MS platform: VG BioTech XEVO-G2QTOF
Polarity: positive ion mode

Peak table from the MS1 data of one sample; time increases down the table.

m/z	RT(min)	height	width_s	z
1021.523	0.81	5.2e2	1	1
1063.505	0.81	4.5e2	1	1
1146.465	0.81	4.2e2	1	-
1217.407	0.81	3.6e2	1	-
1246.436	0.81	3.3e2	1	-
1133.483	0.81	3.3e2	1	-
922.557	0.82	5.3e2	1	-
714.652	0.82	3.9e2	1	-
978.542	0.82	3.8e2	1	-
1147.443	0.82	3.5e2	1	-
210.880	0.82	7.2e2	1	-
1214.407	0.82	4.6e2	1	-
528.759	0.82	3.5e2	1	-
1300.395	0.82	7.8e2	1	1
1006.498	0.82	5.4e2	1	1
1215.438	0.82	5.3e2	0	-
1131.441	0.82	4.8e2	1	-
1214.434	0.82	3.9e2	1	-
798.622	0.82	3.6e2	1	-
444.788	0.82	3.5e2	1	-
1131.479	0.82	3.4e2	1	-
1048.482	0.82	9.5e2	1	1
1048.516	0.82	8.5e2	1	-
545.741	0.82	6.7e2	1	-
1005.514	0.82	6.3e2	1	1
966.522	0.82	5.8e2	1	-
798.612	0.82	5.7e2	1	-
1134.446	0.82	5.6e2	1	-
965.517	0.82	5.0e2	1	-
1174.435	0.82	4.9e2	1	1
1089.463	0.82	4.6e2	1	-
1052.471	0.82	3.8e2	1	-
190.911	0.82	3.6e2	2	-
1216.430	0.82	8.5e2	1	1
1047.499	0.82	6.6e2	1	-
921.549	0.82	6.3e2	1	-
1089.497	0.82	6.0e2	1	-
1300.351	0.82	4.9e2	1	-
1088.478	0.82	3.5e2	1	-
1427.338	0.82	3.4e2	1	-
923.549	0.82	3.3e2	2	-
1342.348	0.82	3.3e2	1	-
526.753	0.83	9.2e2	2	-
382.763	0.83	6.5e2	1	-
1046.512	0.83	5.9e2	1	1
1130.443	0.83	5.5e2	1	-
1004.519	0.83	5.0e2	1	-
881.571	0.83	4.7e2	2	-
716.611	0.83	8.3e2	1	-
1215.415	0.83	5.0e2	1	-
1298.372	0.83	4.6e2	1	-
1091.489	0.83	4.2e2	1	-
970.503	0.83	3.2e2	1	-
882.569	0.83	5.0e2	1	-
884.525	0.83	4.7e2	1	-
802.566	0.83	4.0e2	1	-
1382.351	0.83	3.7e2	1	1
296.805	0.83	9.2e2	1	-
718.615	0.83	5.7e2	1	-
466.718	0.83	4.8e2	1	-
601.762	0.83	6.8e2	1	-
548.688	0.83	6.2e2	1	-
632.664	0.83	6.1e2	1	-
585.766	0.83	3.5e2	1	-
548.724	0.83	3.4e2	2	-
1004.505	0.83	3.4e2	1	-
601.771	0.84	8.8e2	1	-
517.811	0.84	6.8e2	2	-
716.621	0.84	5.6e2	0	-
466.725	0.84	5.2e2	1	-
489.793	0.84	4.9e2	1	-
968.495	0.84	4.2e2	1	-
474.873	0.84	3.3e2	1	-
784.590	0.84	5.1e2	1	-
351.882	0.84	5.0e2	1	-
550.691	0.84	4.5e2	1	-
296.811	0.84	4.5e2	1	-
583.761	0.84	4.2e2	1	-
954.501	0.84	3.8e2	1	-
517.804	0.84	6.1e2	1	-
198.856	0.84	5.3e2	1	-
616.661	0.84	5.0e2	1	-
784.577	0.84	4.9e2	1	-
382.771	0.84	4.5e2	1	-
583.750	0.84	4.2e2	1	-
700.626	0.84	4.1e2	1	-
333.880	0.84	8.5e2	1	-
571.754	0.84	7.6e2	1	-
464.722	0.84	7.0e2	1	-
292.934	0.84	6.9e2	1	-
284.812	0.84	4.6e2	1	-
499.793	0.84	4.0e2	1	-
196.856	0.84	7.6e2	1	-
321.873	0.84	7.0e2	1	-
593.739	0.84	4.0e2	1	-
591.738	0.84	3.4e2	0	-
296.801	0.84	7.8e2	1	-
392.915	0.84	6.7e2	1	-
308.946	0.84	4.9e2	1	-
270.787	0.84	4.2e2	1	-
